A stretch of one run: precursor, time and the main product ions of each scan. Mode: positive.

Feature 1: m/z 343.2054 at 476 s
     Mass intensity
-------------------
  105.073       838
  135.123       725
  137.099       790
  145.037       854
  153.020       757
  160.818       741
  169.100       693
  177.160       709
  181.106       741
  187.141       999
  191.086       660
  199.158       660
  210.108       854
  211.062       725
  215.175       805
  255.092       951
  303.135       822
  305.174       741

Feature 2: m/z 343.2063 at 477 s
     Mass intensity
-------------------
  105.071       978
  112.990       597
  115.058       521
  131.084       999
  146.961       684
  147.117       554
  159.046       510
  165.029       543
  173.015       619
  175.042       554
  175.145       662
  183.050       978
  184.126       521
  193.052       999
  207.104       521
  232.075       510
  233.107       543
  335.272       576

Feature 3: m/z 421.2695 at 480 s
     Mass intensity
-------------------
  121.057       215
  121.103       185
  125.060       560
  135.045       220
  153.052       999
  172.066       198
  177.173       254
  181.129       185
  200.095       254
  209.117       254
  215.140       263
  240.920       190
  266.168       250
  309.130       353
  332.298       202
  363.170       215
  404.240       228
  419.279       551

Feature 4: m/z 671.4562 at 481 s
     Mass intensity
-------------------
  125.097       137
  149.096       137
  157.099       196
  283.190       140
  307.117       169
  310.748       158
  343.192       222
  344.197       210
  345.233       155
  349.208       827
  350.366       149
  367.197       999
  368.196       286
  369.206       202
  484.653       175
  651.437       146
  652.340       169
  669.525       140

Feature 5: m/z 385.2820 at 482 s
     Mass intensity
-------------------
   99.082       237
  111.954       175
  139.036       250
  180.979       197
  181.083       197
  183.031       166
  197.071       193
  203.178       223
  224.124       197
  253.052       197
  273.109       263
  284.219       193
  293.191       228
  321.210       193
  343.195       999
  344.186       206
  381.141       175
  383.328       193

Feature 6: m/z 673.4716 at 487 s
     Mass intensity
-------------------
  175.111       186
  235.129       168
  272.111       175
  327.225       292
  343.196       397
  349.211       875
  350.212       481
  361.201       164
  369.206       999
  370.214       314
  375.174       164
  375.228       190
  387.330       168
  404.283       197
  415.162       182
  616.408       171
  670.427       277
  670.482       241

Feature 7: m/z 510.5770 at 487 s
     Mass intensity
-------------------
  109.077       566
  130.163       566
  131.087       626
  137.055       602
  184.074       854
  184.092       626
  221.149       578
  260.240       566
  335.349       566
  337.313       626
  360.259       554
  363.261       650
  423.251       602
  448.275       927
  492.546       999
  494.562       554
  508.304       638
  508.538       578

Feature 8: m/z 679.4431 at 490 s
     Mass intensity
-------------------
  165.094       749
  258.281       749
  297.138       733
  329.272       816
  333.086       749
  336.155       700
  411.192       999
  431.306       733
  441.254       716
  448.188       799
  473.198       832
  475.161       683
  483.773       749
  523.327       932
  572.160       716
  577.146       716
  659.499       999
  676.883       799

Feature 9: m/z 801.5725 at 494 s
     Mass intensity
-------------------
  168.110       136
  184.075       187
  240.207       116
  306.988       114
  375.232       129
  403.282       464
  404.283       179
  419.209       136
  421.254       999
  422.116       129
  422.260       298
  423.257       169
  423.284       161
  424.268       169
  432.330       116
  450.330       111
  535.342       121
  799.530       197

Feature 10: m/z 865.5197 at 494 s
     Mass intensity
-------------------
   74.088       101
  175.142       101
  202.067       119
  333.281       109
  335.155       101
  349.208        96
  385.173        99
  417.365       114
  420.890        96
  462.216       121
  485.283       101
  486.867       121
  511.600       106
  528.301        99
  553.253       999
  554.259       210
  562.318       134
  842.562       114

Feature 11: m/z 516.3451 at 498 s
     Mass intensity
-------------------
  147.042       476
  167.069       458
  195.063       467
  202.096       458
  202.125       476
  213.110       514
  221.190       588
  222.123       458
  248.129       962
  266.139       999
  294.145       458
  325.163       495
  404.205       812
  455.285       476
  456.307       878
  456.381       495
  457.301       766
  490.369       486

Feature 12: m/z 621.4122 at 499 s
     Mass intensity
-------------------
  137.104       438
  139.108       352
  195.134       381
  207.098       359
  294.200       446
  322.667       374
  325.210       374
  329.188       410
  340.879       359
  351.226       999
  352.222       410
  366.216       374
  399.834       352
  529.326       683
  563.351       647
  603.364       359
  618.430       402
  619.418       524

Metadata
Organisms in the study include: Acropora, Porites
Mass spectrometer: maXis
Preparation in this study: Tissue discs extracted in 70% methanol/30% water; Bruker maXis qTOF, water-acetonitrile gradient with 0.1% formic acid, 0.5 ml/min, positive mode data-dependent MS/MS.
Run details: extract: 70% methanol; material: coral or algae tissue disc; transect sample: B; setting: Vostok island; method: maXis qTOF positive mode
Project: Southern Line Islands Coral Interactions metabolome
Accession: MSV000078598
